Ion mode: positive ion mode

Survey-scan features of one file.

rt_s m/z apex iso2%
536 139.984 3.4e1 -
536 112.016 3.1e1 -
538 140.994 5.5e1 -
538 137.966 4.2e1 -
538 187.923 2.3e1 -
539 474.250 8.9e1 -
540 184.987 6.7e1 -
540 389.185 2.9e1 -
540 100.962 2.3e1 -
541 409.167 2.4e1 -
542 158.963 7.0e1 -
542 154.966 3.2e1 -
543 140.951 4.4e1 -
543 243.884 2.4e1 -
544 111.018 1.3e2 -
544 112.017 5.5e1 -
546 474.244 8.0e1 -
547 466.221 6.7e1 -
547 105.071 5.8e1 -
547 323.042 5.4e1 -
548 387.178 5.7e2 5
548 121.065 1.1e2 -
548 489.109 7.3e1 -
548 281.106 2.8e1 -
549 418.223 1.4e2 -
549 404.205 7.5e1 -
549 488.264 4.5e1 -
549 475.254 2.9e1 -
550 432.236 3.1e1 -
550 467.222 2.7e1 -
551 113.964 6.4e1 -
551 101.966 4.6e1 -
552 100.012 6.4e1 -
553 186.953 3.2e1 -
553 187.927 2.1e1 -
556 140.994 5.5e1 -
558 186.987 2.7e1 -
559 141.961 5.3e1 -
561 145.955 5.8e1 -
569 139.988 3.9e1 -
569 182.964 2.2e1 -
570 125.964 2.8e1 -
570 243.890 2.7e1 -
573 112.017 4.4e1 -
573 142.989 2.1e1 -
575 141.959 4.7e1 -
575 133.975 4.4e1 -
578 243.886 3.2e1 -
582 139.990 4.2e1 -
584 140.954 4.4e1 -
585 125.967 3.3e1 -
586 139.988 3.9e1 -
586 140.951 2.9e1 -
586 182.963 2.9e1 -
589 158.963 6.5e1 -
592 243.889 3.0e1 -
596 133.976 4.3e1 -
599 140.987 6.1e1 -
599 125.966 2.5e1 -
601 139.986 3.2e1 -
602 243.885 3.2e1 -
607 145.957 5.7e1 -
608 140.954 3.4e1 -
609 182.964 2.8e1 -
609 253.217 2.7e1 -
610 154.967 2.4e1 -
612 187.929 2.6e1 -
612 125.962 2.4e1 -
612 178.993 2.3e1 -
617 141.959 5.7e1 -
622 111.018 8.9e1 -
622 112.017 4.5e1 -
623 154.969 2.1e1 -
626 100.960 2.9e1 -
629 154.971 2.2e1 -
631 137.966 3.3e1 -
631 354.285 2.1e1 -
633 187.928 2.6e1 -
634 140.994 5.1e1 -
636 154.968 2.8e1 -
641 142.987 2.2e1 -
645 139.990 3.5e1 -
646 101.009 4.2e1 -
646 182.963 2.5e1 -
649 137.964 3.3e1 -
650 112.016 3.4e1 -
651 243.883 2.7e1 -
663 243.887 3.0e1 -
665 138.978 5.7e1 -
666 100.960 2.2e1 -
667 112.016 3.8e1 -
669 137.964 2.9e1 -
669 182.968 2.6e1 -
671 135.970 2.2e1 -
672 138.981 6.0e1 -
676 141.957 3.1e1 -
676 140.952 2.1e1 -
678 111.019 1.1e2 -
678 112.016 3.8e1 -
680 139.988 3.9e1 -
685 141.960 3.8e1 -
685 186.975 3.0e1 -
685 142.991 2.2e1 -
685 154.969 2.1e1 -
686 140.993 4.5e1 -
689 141.957 2.8e1 -
692 243.884 3.7e1 -
693 184.986 6.0e1 -
696 186.985 3.4e1 -
697 187.925 2.4e1 -
700 133.975 4.4e1 -
701 142.990 2.2e1 -
702 141.961 4.7e1 -
705 139.987 3.1e1 -
708 140.992 5.0e1 -
709 101.071 2.2e1 -
710 182.964 2.7e1 -
714 528.419 2.6e1 -
716 484.389 3.7e1 -
717 140.993 4.9e1 -
717 484.381 3.5e1 -
718 440.362 2.3e1 -
719 396.335 2.3e1 -
722 243.882 3.4e1 -
725 139.988 2.9e1 -
726 137.964 2.2e1 -
727 101.010 3.9e1 -
728 182.959 2.2e1 -
729 243.886 3.4e1 -
729 101.073 2.1e1 -
733 133.976 4.3e1 -
734 138.980 5.3e1 -
734 141.958 3.3e1 -
736 142.988 2.1e1 -
738 139.989 3.5e1 -
738 182.963 3.3e1 -
743 145.955 6.0e1 -
743 182.967 2.5e1 -
745 184.986 5.8e1 -
745 101.508 4.8e1 -
745 241.886 2.1e1 -
749 297.082 2.7e1 -
749 389.115 2.2e1 -
751 279.156 2.8e1 -
752 149.024 5.5e1 -
757 186.983 2.8e1 -
763 139.989 3.4e1 -
769 243.885 3.6e1 -
770 140.997 3.6e1 -
774 182.964 3.7e1 -
777 138.980 5.7e1 -
778 186.983 2.3e1 -
783 133.974 4.2e1 -
786 145.955 5.7e1 -
788 111.018 1.5e2 -
788 112.016 6.5e1 -
793 245.883 2.3e1 -
797 182.962 4.1e1 -
797 133.973 3.2e1 -
798 101.011 3.3e1 -
798 186.977 2.9e1 -
801 113.967 3.0e1 -
806 112.015 4.6e1 -
806 243.887 3.7e1 -
807 639.279 6.9e1 -
812 746.566 3.2e1 -
813 243.884 4.3e1 -
814 117.961 5.0e1 -
814 113.963 3.6e1 -
815 133.974 3.8e1 -
815 139.986 3.0e1 -
816 101.009 3.8e1 -
819 140.995 4.9e1 -
819 614.495 2.8e1 -
820 658.521 3.2e1 -
821 113.965 2.8e1 -
822 182.963 4.7e1 -
824 746.566 7.1e1 -
824 526.435 3.0e1 -
825 790.595 3.6e1 -
825 141.958 2.3e1 -
827 184.987 5.7e1 -
828 526.431 2.7e1 -
829 702.538 7.6e1 17
829 101.966 3.3e1 -
832 658.512 7.5e1 -
832 615.487 2.6e1 -
832 186.978 2.1e1 -
834 142.995 2.2e1 -
836 614.484 6.0e1 -
837 571.464 2.6e1 -
837 133.971 2.5e1 -
837 113.964 2.3e1 -
838 139.990 2.6e1 -
839 139.985 2.8e1 -
841 464.134 4.6e1 -
841 495.172 3.7e1 -
842 111.018 1.4e2 -
842 371.103 6.7e1 -
842 297.084 5.1e1 -
